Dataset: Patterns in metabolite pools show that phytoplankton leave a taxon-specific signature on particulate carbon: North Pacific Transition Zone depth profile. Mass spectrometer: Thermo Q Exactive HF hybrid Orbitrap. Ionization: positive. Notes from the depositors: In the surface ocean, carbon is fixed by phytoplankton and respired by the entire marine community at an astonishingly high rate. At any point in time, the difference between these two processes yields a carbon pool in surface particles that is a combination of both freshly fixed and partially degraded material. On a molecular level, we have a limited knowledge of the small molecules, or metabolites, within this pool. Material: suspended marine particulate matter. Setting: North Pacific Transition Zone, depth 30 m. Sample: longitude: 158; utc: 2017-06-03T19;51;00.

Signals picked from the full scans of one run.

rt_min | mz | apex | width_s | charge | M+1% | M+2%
0.08 | 210.058 | 3.4e5 | 4 | - | - | -
0.08 | 228.069 | 2.5e5 | 4 | - | - | -
0.08 | 230.085 | 7.8e4 | 4 | - | - | -
0.08 | 226.053 | 7.3e4 | 4 | - | - | -
0.11 | 72.045 | 4.1e5 | 5 | - | - | -
0.11 | 138.066 | 3.2e5 | 4 | - | - | -
0.11 | 115.050 | 3.1e5 | 8 | - | - | -
0.11 | 107.061 | 2.9e5 | 4 | - | - | -
0.11 | 202.109 | 2.8e5 | 4 | - | - | -
0.11 | 127.050 | 1.6e5 | 5 | - | - | -
0.11 | 123.055 | 1.2e5 | 6 | - | - | -
0.11 | 73.040 | 1.1e5 | 6 | - | - | -
0.11 | 66.035 | 9.1e4 | 3 | - | - | -
0.11 | 130.098 | 7.0e4 | 5 | - | - | -
0.11 | 93.022 | 4.5e4 | 7 | - | - | -
0.13 | 112.076 | 4.3e5 | 4 | - | - | -
0.13 | 117.066 | 3.1e5 | 6 | - | - | -
0.13 | 153.102 | 1.8e5 | 5 | - | - | -
0.13 | 140.107 | 1.8e5 | 5 | - | - | -
0.13 | 169.097 | 1.7e5 | 5 | - | - | -
0.13 | 153.139 | 1.6e5 | 5 | - | - | -
0.13 | 195.113 | 1.5e5 | 5 | - | - | -
0.13 | 86.097 | 1.2e5 | 13 | - | - | -
0.13 | 141.066 | 1.2e5 | 5 | - | - | -
0.13 | 89.035 | 1.0e5 | 5 | - | - | -
0.13 | 196.145 | 9.7e4 | 5 | - | - | -
0.13 | 142.123 | 9.6e4 | 6 | - | - | -
0.13 | 165.139 | 8.9e4 | 7 | - | - | -
0.13 | 142.939 | 8.2e4 | 6 | - | - | -
0.13 | 227.139 | 7.3e4 | 93 | - | - | -
0.13 | 183.113 | 7.2e4 | 5 | - | - | -
0.13 | 156.102 | 7.0e4 | 5 | - | - | -
0.13 | 211.108 | 6.1e4 | 13 | - | - | -
0.13 | 128.107 | 5.9e4 | 89 | - | - | -
0.13 | 152.118 | 5.0e4 | 37 | - | - | -
0.13 | 158.081 | 4.5e4 | 16 | - | - | -
0.13 | 227.559 | 4.3e4 | 6 | - | - | -
0.15 | 89.108 | 2.6e5 | 19 | - | - | -
0.15 | 151.012 | 2.4e5 | 9 | - | - | -
0.15 | 339.264 | 1.4e5 | 7 | - | - | -
0.15 | 358.233 | 1.0e5 | 9 | - | - | -
0.15 | 381.238 | 1.0e5 | 7 | - | - | -
0.15 | 309.041 | 1.0e5 | 10 | - | - | -
0.15 | 373.995 | 1.0e5 | 3 | - | - | -
0.15 | 327.337 | 9.3e4 | 9 | - | - | -
0.15 | 80.948 | 9.0e4 | 11 | - | - | -
0.15 | 449.265 | 7.2e4 | 9 | - | - | -
0.15 | 433.255 | 5.3e4 | 7 | - | - | -
0.15 | 384.403 | 4.5e4 | 7 | - | - | -
0.16 | 87.056 | 3.9e5 | 4 | - | - | -
0.16 | 90.055 | 2.3e5 | 5 | - | - | -
0.16 | 75.056 | 2.2e5 | 4 | - | - | -
0.16 | 139.098 | 2.0e5 | 3 | - | - | -
0.16 | 115.087 | 1.9e5 | 4 | - | - | -
0.16 | 114.067 | 1.6e5 | 4 | - | - | -
0.16 | 144.077 | 1.0e5 | 4 | - | - | -
0.16 | 100.051 | 8.4e4 | 5 | - | - | -
0.16 | 78.956 | 5.2e4 | 28 | - | - | -
0.16 | 164.093 | 5.1e4 | 85 | - | - | -
0.18 | 144.928 | 1.1e5 | 22 | - | - | -
0.18 | 213.094 | 9.4e4 | 20 | - | - | -
0.18 | 380.174 | 9.3e4 | 7 | - | - | -
0.18 | 106.972 | 8.6e4 | 13 | - | - | -
0.18 | 286.212 | 8.1e4 | 9 | - | - | -
0.18 | 239.944 | 7.8e4 | 9 | - | - | -
0.18 | 323.269 | 7.0e4 | 9 | - | - | -
0.18 | 302.223 | 5.1e4 | 11 | - | - | -
0.18 | 451.280 | 4.3e4 | 9 | - | - | -
0.19 | 256.059 | 1.7e5 | 87 | - | - | -
0.19 | 285.181 | 1.5e5 | 10 | - | - | -
0.19 | 160.097 | 1.2e5 | 98 | - | - | -
0.19 | 384.978 | 1.2e5 | 9 | - | - | -
0.19 | 398.265 | 9.5e4 | 11 | - | - | -
0.19 | 274.910 | 6.7e4 | 24 | - | - | -
0.21 | 168.946 | 1.3e5 | 21 | - | - | -
0.21 | 357.967 | 1.0e5 | 10 | - | - | -
0.21 | 95.069 | 6.2e4 | 28 | - | - | -
0.22 | 272.970 | 1.8e5 | 56 | - | - | -
0.22 | 166.975 | 1.0e5 | 73 | - | - | -
0.22 | 237.946 | 7.2e4 | 9 | - | - | -
0.22 | 152.948 | 6.7e4 | 81 | - | - | -
0.22 | 252.025 | 5.9e4 | 78 | - | - | -
0.22 | 195.124 | 5.5e4 | 26 | - | - | -
0.22 | 302.139 | 4.3e4 | 88 | - | - | -
0.24 | 398.994 | 1.9e5 | 14 | - | - | -
0.24 | 400.992 | 1.1e5 | 12 | - | - | -
0.24 | 106.065 | 1.0e5 | 26 | - | - | -
0.24 | 122.060 | 7.6e4 | 38 | - | - | -
0.24 | 340.041 | 5.5e4 | 55 | - | - | -
0.24 | 294.952 | 5.0e4 | 33 | - | - | -
0.25 | 105.043 | 3.9e5 | 43 | - | - | -
0.25 | 60.082 | 1.3e5 | 23 | - | - | -
0.27 | 100.076 | 3.6e5 | 32 | - | - | -
0.27 | 180.159 | 4.3e4 | 84 | - | - | -
0.29 | 122.097 | 7.9e4 | 62 | - | - | -
0.29 | 136.076 | 7.1e4 | 39 | - | - | -
0.30 | 150.091 | 4.8e4 | 81 | - | - | -
0.35 | 108.081 | 2.3e5 | 38 | - | - | -
0.35 | 130.065 | 1.7e5 | 32 | - | - | -
0.35 | 357.098 | 1.6e5 | 42 | - | - | -
0.35 | 144.102 | 4.8e4 | 47 | - | - | -
0.35 | 150.112 | 4.4e4 | 87 | - | - | -
0.36 | 212.033 | 1.9e5 | 86 | - | - | -
0.38 | 175.087 | 4.7e4 | 92 | - | - | -
0.39 | 259.255 | 4.4e4 | 87 | - | - | -
0.46 | 89.116 | 1.7e5 | 319 | - | - | -
0.46 | 313.996 | 1.0e5 | 96 | - | - | -
0.58 | 191.128 | 6.3e4 | 164 | - | - | -
0.60 | 149.117 | 1.2e5 | 87 | - | - | -
0.60 | 257.152 | 1.1e5 | 7 | - | - | -
0.60 | 132.965 | 4.7e4 | 29 | - | - | -
0.60 | 211.144 | 4.4e4 | 65 | - | - | -
0.63 | 335.978 | 4.4e4 | 76 | - | - | -
0.66 | 362.023 | 7.7e4 | 53 | - | - | -
0.69 | 126.091 | 5.1e4 | 95 | - | - | -
0.72 | 213.094 | 1.0e5 | 21 | - | - | -
0.83 | 92.037 | 3.8e5 | 57 | - | - | -
0.96 | 256.300 | 4.4e4 | 49 | - | - | -
0.98 | 178.123 | 2.4e5 | 325 | - | - | -
0.98 | 213.094 | 1.0e5 | 6 | - | - | -
0.98 | 147.113 | 5.0e4 | 89 | - | - | -
0.98 | 180.102 | 4.3e4 | 87 | - | - | -
1.10 | 256.166 | 5.0e4 | 65 | - | - | -
1.10 | 147.977 | 4.3e4 | 80 | - | - | -
1.12 | 283.283 | 6.4e4 | 118 | - | - | -
1.12 | 176.082 | 5.1e4 | 89 | - | - | -
1.12 | 177.077 | 4.3e4 | 87 | - | - | -
1.19 | 285.030 | 6.4e4 | 70 | - | - | -
1.19 | 105.066 | 5.5e4 | 82 | - | - | -
1.21 | 550.709 | 5.5e4 | 31 | - | - | -
1.25 | 405.200 | 1.4e5 | 124 | - | - | -
1.27 | 447.160 | 5.8e4 | 43 | - | - | -
1.27 | 461.139 | 5.2e4 | 54 | - | - | -
1.27 | 331.202 | 4.3e4 | 77 | - | - | -
1.28 | 278.211 | 7.7e4 | 120 | - | - | -
1.28 | 153.066 | 5.4e4 | 90 | - | - | -
1.28 | 329.280 | 4.5e4 | 88 | - | - | -
1.30 | 150.066 | 4.8e4 | 27 | - | - | -
1.31 | 181.097 | 5.6e4 | 94 | - | - | -
1.31 | 182.093 | 4.8e4 | 93 | - | - | -
1.33 | 91.030 | 5.0e4 | 89 | - | - | -
1.37 | 250.051 | 2.0e5 | 124 | - | - | -
1.37 | 339.621 | 1.6e5 | 31 | - | - | -
1.37 | 192.113 | 5.8e4 | 128 | - | - | -
1.37 | 498.147 | 4.5e4 | 37 | - | - | -
1.37 | 356.938 | 4.5e4 | 70 | - | - | -
1.37 | 124.112 | 4.5e4 | 81 | - | - | -
1.39 | 467.147 | 1.0e5 | 56 | - | - | -
1.39 | 373.093 | 1.0e5 | 49 | - | - | -
1.39 | 88.051 | 6.0e4 | 117 | - | - | -
1.39 | 445.667 | 5.3e4 | 36 | - | - | -
1.39 | 163.087 | 5.0e4 | 89 | - | - | -
1.39 | 456.156 | 4.9e4 | 35 | - | - | -
1.40 | 213.094 | 1.2e5 | 16 | - | - | -
1.40 | 312.910 | 5.2e4 | 72 | - | - | -
1.40 | 506.040 | 4.3e4 | 29 | - | - | -
1.42 | 235.081 | 1.9e5 | 130 | - | - | -
1.42 | 96.058 | 4.6e4 | 88 | - | - | -
1.44 | 297.160 | 5.3e4 | 127 | - | - | -
1.47 | 622.362 | 7.9e4 | 5 | - | - | -
1.48 | 542.405 | 5.2e4 | 5 | - | - | -
1.50 | 640.373 | 5.3e4 | 5 | - | - | -
1.50 | 657.255 | 5.2e4 | 38 | - | - | -
1.50 | 458.883 | 4.8e4 | 65 | - | - | -
1.50 | 179.118 | 4.8e4 | 89 | - | - | -
1.51 | 195.124 | 6.0e4 | 85 | - | - | -
1.53 | 554.176 | 1.4e5 | 5 | 1 | 48 | -
1.53 | 628.195 | 1.1e5 | 5 | 1 | 54 | -
1.53 | 702.214 | 6.8e4 | 4 | - | - | -
1.53 | 371.101 | 5.5e4 | 5 | - | - | -
1.53 | 703.215 | 5.2e4 | 4 | - | - | -
1.53 | 240.142 | 4.9e4 | 92 | - | - | -
1.53 | 452.337 | 4.7e4 | 4 | - | - | -
1.54 | 435.411 | 3.2e5 | 6 | - | - | -
1.54 | 391.284 | 2.1e5 | 5 | 1 | 26 | -
1.54 | 436.417 | 1.9e5 | 6 | 1 | 27 | -
1.54 | 480.157 | 1.0e5 | 5 | - | - | -
1.54 | 453.421 | 7.8e4 | 5 | - | - | -
1.54 | 105.074 | 4.4e4 | 90 | - | - | -
1.56 | 330.173 | 7.4e4 | 5 | - | - | -
1.56 | 223.064 | 6.7e4 | 6 | - | - | -
1.56 | 389.112 | 6.7e4 | 5 | - | - | -
1.56 | 386.290 | 5.7e4 | 5 | - | - | -
1.56 | 190.050 | 4.8e4 | 36 | - | - | -
1.57 | 325.237 | 3.3e5 | 5 | 1 | 20 | -
1.57 | 327.217 | 3.2e5 | 6 | 1 | 20 | -
1.57 | 388.269 | 2.5e5 | 6 | - | - | -
1.57 | 383.295 | 1.0e5 | 6 | - | - | -
1.57 | 306.248 | 7.8e4 | 5 | - | - | -
1.57 | 355.264 | 7.3e4 | 5 | - | - | -
1.57 | 432.278 | 6.3e4 | 5 | - | - | -
1.57 | 319.139 | 5.6e4 | 5 | - | - | -
1.57 | 149.071 | 4.8e4 | 62 | - | - | -
1.59 | 372.275 | 1.9e5 | 7 | - | - | -
1.59 | 344.243 | 1.5e5 | 8 | - | - | -
1.59 | 301.216 | 8.2e4 | 9 | - | - | -
1.59 | 349.274 | 7.5e4 | 6 | - | - | -
1.59 | 290.183 | 6.6e4 | 7 | - | - | -
1.59 | 350.233 | 6.6e4 | 8 | - | - | -
1.60 | 137.060 | 5.4e4 | 10 | - | - | -
1.60 | 336.253 | 4.7e4 | 4 | - | - | -
1.62 | 297.206 | 3.6e5 | 6 | 1 | 14 | -
1.62 | 357.280 | 3.2e5 | 6 | 1 | 27 | -
1.62 | 269.211 | 1.9e5 | 8 | - | - | -
1.62 | 279.196 | 1.6e5 | 7 | - | - | -
1.62 | 367.285 | 1.5e5 | 9 | - | - | -
1.62 | 251.200 | 1.4e5 | 7 | - | - | -
1.62 | 415.285 | 1.4e5 | 8 | - | - | -
1.62 | 362.236 | 1.1e5 | 9 | - | - | -
1.62 | 385.312 | 8.4e4 | 5 | - | - | -
1.62 | 304.175 | 6.7e4 | 5 | - | - | -
1.62 | 275.164 | 5.7e4 | 5 | - | - | -
1.62 | 443.317 | 5.4e4 | 6 | - | - | -
1.62 | 335.222 | 5.1e4 | 5 | - | - | -
1.63 | 331.190 | 3.9e5 | 8 | 1 | 21 | -
1.63 | 394.259 | 3.2e5 | 7 | 1 | 24 | -
1.63 | 289.180 | 2.6e5 | 10 | - | - | -
1.63 | 267.159 | 2.3e5 | 6 | - | - | -
1.63 | 291.195 | 1.8e5 | 10 | 1 | 21 | -
1.63 | 378.264 | 1.6e5 | 9 | - | - | -
1.63 | 399.290 | 1.6e5 | 9 | - | - | -
1.63 | 320.227 | 1.5e5 | 8 | - | - | -
1.63 | 355.188 | 1.3e5 | 7 | - | - | -
1.63 | 354.233 | 9.8e4 | 8 | - | - | -
1.63 | 267.195 | 9.0e4 | 11 | - | - | -
1.63 | 330.264 | 8.9e4 | 8 | - | - | -
1.63 | 157.101 | 8.8e4 | 10 | - | - | -
1.63 | 360.238 | 8.6e4 | 6 | - | - | -
1.63 | 167.007 | 7.5e4 | 72 | - | - | -
1.63 | 392.243 | 6.7e4 | 6 | - | - | -
1.63 | 255.174 | 6.2e4 | 5 | - | - | -
1.63 | 341.211 | 6.1e4 | 7 | - | - | -
1.63 | 259.169 | 6.0e4 | 6 | - | - | -
1.63 | 277.216 | 5.6e4 | 4 | - | - | -
1.63 | 173.133 | 5.5e4 | 7 | - | - | -
1.63 | 290.211 | 4.5e4 | 4 | - | - | -
1.65 | 325.216 | 4.0e5 | 5 | 1 | 21 | -
1.65 | 275.201 | 3.6e5 | 6 | 1 | 19 | 15
1.65 | 91.055 | 3.5e5 | 15 | - | - | -
1.65 | 324.217 | 3.0e5 | 6 | - | - | -
1.65 | 303.232 | 2.9e5 | 6 | - | - | -
1.65 | 249.149 | 2.6e5 | 7 | - | - | -
1.65 | 366.228 | 1.9e5 | 8 | - | - | -
1.65 | 304.232 | 1.8e5 | 11 | - | - | -
1.65 | 373.275 | 1.7e5 | 13 | - | - | -
1.65 | 117.070 | 1.7e5 | 12 | - | - | -
1.65 | 131.086 | 1.7e5 | 10 | - | - | -
1.65 | 263.164 | 1.7e5 | 6 | - | - | -
1.65 | 309.206 | 1.6e5 | 9 | - | - | -
1.65 | 271.169 | 1.4e5 | 8 | - | - | -
1.65 | 400.306 | 1.3e5 | 6 | - | - | -
1.65 | 297.184 | 1.2e5 | 17 | - | - | -
1.65 | 129.070 | 1.2e5 | 10 | - | - | -
1.65 | 343.227 | 1.1e5 | 7 | - | - | -
1.65 | 245.154 | 1.0e5 | 7 | - | - | -
1.65 | 115.054 | 9.6e4 | 11 | - | - | -
1.65 | 169.101 | 9.5e4 | 7 | - | - | -
1.65 | 143.086 | 9.3e4 | 11 | - | - | -
1.65 | 422.290 | 9.2e4 | 6 | - | - | -
1.65 | 316.212 | 8.9e4 | 10 | - | - | -
1.65 | 404.207 | 8.5e4 | 5 | - | - | -
1.65 | 149.096 | 8.3e4 | 24 | - | - | -
1.65 | 378.230 | 7.9e4 | 11 | - | - | -
1.65 | 336.222 | 7.7e4 | 5 | - | - | -
1.65 | 183.117 | 7.1e4 | 7 | - | - | -
1.65 | 128.062 | 6.9e4 | 13 | - | - | -
1.65 | 371.183 | 6.7e4 | 9 | - | - | -
1.65 | 265.180 | 6.5e4 | 5 | - | - | -
1.65 | 253.180 | 6.4e4 | 6 | - | - | -
1.65 | 193.123 | 6.4e4 | 10 | - | - | -
1.65 | 415.211 | 5.9e4 | 13 | - | - | -
1.65 | 207.138 | 5.9e4 | 5 | - | - | -
1.65 | 359.221 | 5.8e4 | 7 | - | - | -
1.65 | 203.143 | 5.6e4 | 5 | - | - | -
1.65 | 414.989 | 5.5e4 | 54 | - | - | -
1.65 | 345.169 | 5.3e4 | 14 | - | - | -
1.65 | 121.065 | 5.2e4 | 15 | - | - | -
1.65 | 141.070 | 5.1e4 | 8 | - | - | -
1.65 | 221.154 | 5.0e4 | 4 | - | - | -
1.65 | 432.238 | 4.9e4 | 7 | - | - | -
1.65 | 394.225 | 4.7e4 | 5 | - | - | -
1.65 | 171.138 | 4.6e4 | 5 | - | - | -
1.65 | 431.280 | 4.3e4 | 7 | - | - | -
1.66 | 219.138 | 3.5e5 | 6 | - | - | -
1.66 | 205.122 | 2.9e5 | 7 | - | - | -
1.66 | 568.292 | 2.5e5 | 6 | 1 | 33 | -
1.66 | 326.233 | 1.8e5 | 5 | - | - | -
1.66 | 417.301 | 1.8e5 | 9 | - | - | -
1.66 | 105.070 | 1.8e5 | 13 | - | - | -
1.66 | 334.238 | 1.7e5 | 6 | - | - | -
1.66 | 410.254 | 1.7e5 | 11 | 1 | 27 | -
1.66 | 347.185 | 1.6e5 | 11 | - | - | -
1.66 | 382.222 | 1.6e5 | 9 | - | - | -
1.66 | 389.270 | 1.3e5 | 11 | - | - | -
1.66 | 201.127 | 1.2e5 | 7 | - | - | -
1.66 | 133.101 | 1.1e5 | 10 | - | - | -
1.66 | 231.138 | 1.1e5 | 6 | - | - | -
1.66 | 329.173 | 1.1e5 | 9 | - | - | -
1.66 | 249.185 | 1.1e5 | 14 | - | - | -
1.66 | 328.248 | 1.0e5 | 6 | - | - | -
1.66 | 161.096 | 9.9e4 | 21 | - | - | -
1.66 | 187.112 | 9.8e4 | 9 | - | - | -
1.66 | 233.154 | 9.4e4 | 8 | - | - | -
1.66 | 361.235 | 8.6e4 | 8 | - | - | -
1.66 | 384.311 | 8.4e4 | 6 | - | - | -
1.66 | 159.117 | 7.3e4 | 11 | - | - | -
1.66 | 387.179 | 7.1e4 | 6 | - | - | -
1.66 | 185.133 | 7.1e4 | 7 | - | - | -
1.66 | 433.296 | 6.4e4 | 8 | - | - | -
1.66 | 229.123 | 6.3e4 | 9 | - | - | -
1.66 | 438.285 | 6.0e4 | 7 | - | - | -
1.66 | 424.233 | 4.9e4 | 7 | - | - | -
1.66 | 354.264 | 4.8e4 | 5 | - | - | -
1.66 | 199.181 | 4.5e4 | 27 | - | - | -
1.66 | 410.217 | 4.4e4 | 6 | - | - | -
1.66 | 135.117 | 4.3e4 | 6 | - | - | -
1.66 | 408.238 | 4.3e4 | 8 | - | - | -
1.68 | 380.280 | 2.5e5 | 8 | 1 | 31 | -
1.68 | 163.075 | 2.4e5 | 7 | - | - | -
1.68 | 384.238 | 2.3e5 | 13 | - | - | -
1.68 | 281.190 | 1.9e5 | 6 | - | - | -
1.68 | 239.128 | 1.8e5 | 6 | - | - | -
1.68 | 338.238 | 1.5e5 | 15 | - | - | -
1.68 | 119.086 | 1.3e5 | 11 | - | - | -
1.68 | 228.196 | 1.1e5 | 231 | - | - | -
1.68 | 305.175 | 1.1e5 | 8 | - | - | -
1.68 | 107.086 | 1.0e5 | 15 | - | - | -
1.68 | 369.247 | 1.0e5 | 12 | - | - | -
1.68 | 307.190 | 8.6e4 | 9 | - | - | -
1.68 | 287.164 | 8.3e4 | 9 | - | - | -
1.68 | 151.112 | 8.3e4 | 13 | - | - | -
1.68 | 109.065 | 7.1e4 | 35 | - | - | -
1.68 | 413.272 | 6.9e4 | 15 | - | - | -
1.68 | 358.259 | 6.5e4 | 9 | - | - | -
1.68 | 158.154 | 6.4e4 | 28 | - | - | -
1.68 | 101.060 | 6.0e4 | 30 | - | - | -
1.68 | 147.117 | 5.9e4 | 12 | - | - | -
1.68 | 93.070 | 5.6e4 | 20 | - | - | -
1.68 | 181.122 | 5.5e4 | 14 | - | - | -
1.68 | 199.112 | 5.5e4 | 5 | - | - | -
1.68 | 215.143 | 5.1e4 | 6 | - | - | -
1.68 | 177.091 | 5.1e4 | 15 | - | - | -
1.68 | 256.154 | 5.0e4 | 5 | - | - | -
1.69 | 337.237 | 2.7e5 | 15 | - | - | -
1.69 | 288.290 | 1.6e5 | 12 | - | - | -
1.69 | 340.212 | 1.2e5 | 10 | - | - | -
1.69 | 374.254 | 1.2e5 | 5 | - | - | -
1.69 | 307.227 | 1.0e5 | 15 | - | - | -
1.69 | 319.227 | 8.7e4 | 10 | - | - | -
1.69 | 145.101 | 8.7e4 | 11 | - | - | -
1.69 | 192.138 | 8.0e4 | 10 | - | - | -
1.69 | 121.101 | 7.8e4 | 13 | - | - | -
1.69 | 95.050 | 6.9e4 | 18 | - | - | -
1.69 | 313.201 | 6.4e4 | 4 | - | - | -
1.71 | 217.122 | 1.1e5 | 9 | - | - | -
1.71 | 584.287 | 9.0e4 | 10 | - | - | -
1.71 | 235.133 | 8.7e4 | 8 | - | - | -
1.71 | 107.050 | 8.3e4 | 20 | - | - | -
1.71 | 255.159 | 8.1e4 | 7 | - | - | -
1.71 | 116.053 | 6.7e4 | 7 | - | - | -
1.71 | 175.112 | 4.9e4 | 15 | - | - | -
1.72 | 401.306 | 3.4e5 | 10 | 1 | 20 | -
1.72 | 277.143 | 2.7e5 | 6 | - | - | -
1.72 | 412.269 | 2.3e5 | 11 | - | - | -
1.72 | 295.154 | 2.1e5 | 5 | - | - | -
1.72 | 373.199 | 1.8e5 | 11 | - | - | -
1.72 | 234.134 | 1.2e5 | 5 | - | - | -
1.72 | 213.094 | 1.1e5 | 7 | - | - | -
1.72 | 426.249 | 8.7e4 | 14 | - | - | -
1.72 | 98.985 | 6.8e4 | 4 | - | - | -
1.72 | 207.159 | 6.7e4 | 5 | - | - | -
1.72 | 356.207 | 6.7e4 | 11 | - | - | -
1.72 | 113.060 | 6.3e4 | 18 | - | - | -
1.72 | 234.098 | 6.3e4 | 5 | - | - | -
1.72 | 406.261 | 6.1e4 | 5 | - | - | -
1.72 | 355.248 | 5.6e4 | 7 | - | - | -
1.72 | 272.222 | 5.2e4 | 9 | - | - | -
1.72 | 272.186 | 5.1e4 | 5 | - | - | -
1.72 | 163.148 | 4.5e4 | 4 | - | - | -
1.74 | 293.211 | 4.6e5 | 10 | 1 | 21 | -
1.74 | 217.107 | 2.4e5 | 6 | - | - | -
1.74 | 435.311 | 1.1e5 | 5 | - | - | -
1.74 | 312.180 | 1.0e5 | 5 | - | - | -
1.74 | 396.241 | 1.0e5 | 7 | - | - | -
1.74 | 445.332 | 7.0e4 | 5 | - | - | -
1.74 | 342.228 | 7.0e4 | 9 | - | - | -
1.74 | 179.107 | 6.5e4 | 25 | - | - | -
1.74 | 287.200 | 6.2e4 | 7 | - | - | -
1.74 | 398.218 | 5.6e4 | 13 | - | - | -
1.74 | 111.081 | 5.3e4 | 24 | - | - | -
1.74 | 375.215 | 5.2e4 | 16 | - | - | -
1.74 | 105.074 | 4.9e4 | 34 | - | - | -
1.74 | 386.254 | 4.6e4 | 5 | - | - | -
1.75 | 149.060 | 2.4e5 | 6 | - | - | -
1.75 | 251.185 | 2.3e5 | 5 | - | - | -
1.75 | 326.241 | 6.1e4 | 5 | - | - | -
1.75 | 607.329 | 5.5e4 | 5 | - | - | -
1.75 | 211.133 | 4.3e4 | 15 | - | - | -
1.77 | 265.143 | 1.7e5 | 12 | - | - | -
1.77 | 107.071 | 1.1e5 | 5 | - | - | -
